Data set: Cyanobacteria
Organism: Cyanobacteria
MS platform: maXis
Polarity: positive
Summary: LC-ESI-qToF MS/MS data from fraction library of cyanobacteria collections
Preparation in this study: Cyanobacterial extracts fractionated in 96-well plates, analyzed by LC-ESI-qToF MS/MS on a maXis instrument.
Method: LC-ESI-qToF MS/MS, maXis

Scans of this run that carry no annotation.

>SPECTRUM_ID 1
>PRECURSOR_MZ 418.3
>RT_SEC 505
mz	intensity
90.2	13
153.1	15
159.0	12
167.0	15
168.9	14
171.1	13
216.9	13
227.1	12
245.9	12
280.1	17
291.9	12
293.0	15
307.9	17
335.2	14
340.2	12
342.2	12
358.7	13
360.2	15
367.6	18
369.1	13
369.8	13
416.2	15
416.3	46
418.2	8
418.3	100

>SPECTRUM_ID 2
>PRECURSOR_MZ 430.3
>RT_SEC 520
mz	intensity
95.1	4
156.9	4
159.0	4
164.9	4
201.1	3
227.0	25
259.4	5
261.1	5
277.4	4
304.2	5
314.8	4
321.9	4
326.1	4
327.0	6
329.2	4
385.3	4
388.9	3
392.1	4
404.9	5
406.3	5
406.8	4
427.3	9
428.3	6
428.3	6
430.3	100

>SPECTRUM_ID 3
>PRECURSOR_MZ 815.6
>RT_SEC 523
mz	intensity
142.2	4
209.0	6
226.9	4
236.2	6
250.2	4
254.1	5
266.2	4
289.5	5
318.2	12
364.2	5
408.3	9
428.9	4
430.3	100
430.9	5
431.3	36
431.7	6
432.3	10
432.4	6
435.3	11
470.3	5
479.2	5
517.4	6
548.3	5
640.8	4
684.8	5
734.4	5
737.2	6
815.5	6

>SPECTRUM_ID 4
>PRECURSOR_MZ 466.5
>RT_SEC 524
mz	intensity
124.0	5
132.6	4
156.1	4
191.1	5
191.1	5
194.1	4
214.2	5
220.9	5
225.1	5
242.3	5
300.1	4
313.1	5
351.9	4
352.2	5
398.9	4
411.1	5
415.9	5
425.2	5
431.3	5
452.0	4
463.3	33
464.3	17
466.3	10
466.3	10
466.5	5
466.5	100
466.7	4
466.8	5

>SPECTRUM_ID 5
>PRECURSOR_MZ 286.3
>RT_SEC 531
mz	intensity
60.5	3
167.5	4
178.2	3
191.8	3
192.8	3
202.9	4
209.0	3
220.9	4
223.4	3
234.5	3
240.3	4
245.1	3
261.2	4
271.2	3
273.5	3
276.2	3
284.3	28
286.3	100

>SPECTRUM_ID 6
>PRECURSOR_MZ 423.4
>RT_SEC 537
mz	intensity
206.5	4
213.7	4
220.9	4
250.6	3
252.1	3
288.9	9
295.2	4
296.0	4
313.2	4
326.9	4
331.2	3
338.3	4
344.9	3
357.1	4
363.3	4
376.3	4
385.2	4
392.1	5
396.4	4
398.5	4
406.7	4
420.8	3
421.1	5
423.2	4
423.3	3
423.3	100

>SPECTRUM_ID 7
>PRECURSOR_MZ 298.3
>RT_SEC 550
mz	intensity
102.0	5
102.1	5
126.8	4
137.3	4
164.1	5
172.8	4
178.7	7
221.9	5
232.9	4
238.3	7
238.9	4
247.7	4
254.3	5
256.3	100
257.3	11
258.3	6
259.3	4
296.3	4
298.3	30

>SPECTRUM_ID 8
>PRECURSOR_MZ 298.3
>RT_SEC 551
mz	intensity
83.9	4
97.1	4
97.5	5
97.8	5
102.1	5
125.1	4
134.7	4
158.9	4
163.5	4
184.9	8
214.9	4
217.0	4
220.9	4
221.1	5
226.4	6
232.9	4
234.1	5
238.2	4
253.6	5
254.2	4
256.3	100
257.3	39
258.3	4
259.3	4
274.1	5
296.3	5
298.3	12
298.4	4

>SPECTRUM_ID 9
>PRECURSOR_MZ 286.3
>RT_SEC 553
mz	intensity
55.4	3
73.5	5
73.9	4
98.8	5
112.1	6
117.6	5
126.1	4
126.6	4
141.2	4
148.1	4
156.9	5
175.6	4
192.9	4
196.1	3
204.2	3
217.1	3
220.9	6
248.1	3
266.1	4
284.3	16
284.4	4
284.8	3
285.9	4
286.3	4
286.3	100
286.4	4

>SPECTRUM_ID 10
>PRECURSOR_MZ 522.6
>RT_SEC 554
mz	intensity
190.1	11
227.0	8
235.9	9
236.1	8
270.3	18
342.9	8
386.9	12
408.3	9
422.4	9
452.3	9
453.2	9
463.3	10
479.3	15
503.7	8
519.4	8
520.6	12
522.6	100
522.7	5

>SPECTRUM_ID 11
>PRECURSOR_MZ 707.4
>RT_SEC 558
mz	intensity
87.2	7
175.6	5
206.5	5
226.9	11
228.0	5
242.9	5
289.2	6
298.0	6
306.9	5
318.2	6
347.2	6
348.2	5
362.9	5
439.9	5
466.7	6
467.5	5
487.9	5
494.6	7
508.8	5
572.8	5
610.3	5
647.3	6
662.8	5
682.2	5
703.4	5
705.5	12
707.4	100
707.5	9

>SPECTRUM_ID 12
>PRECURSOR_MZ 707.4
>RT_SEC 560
mz	intensity
123.1	1
159.0	1
212.1	1
226.9	2
228.0	1
362.9	1
365.2	1
367.9	1
371.2	1
436.9	1
467.5	1
487.1	1
522.3	1
573.3	1
580.1	1
621.0	1
638.2	1
649.2	1
656.6	1
664.4	1
669.5	1
676.9	1
690.7	1
700.1	1
705.5	1
707.1	1
707.3	2
707.4	100
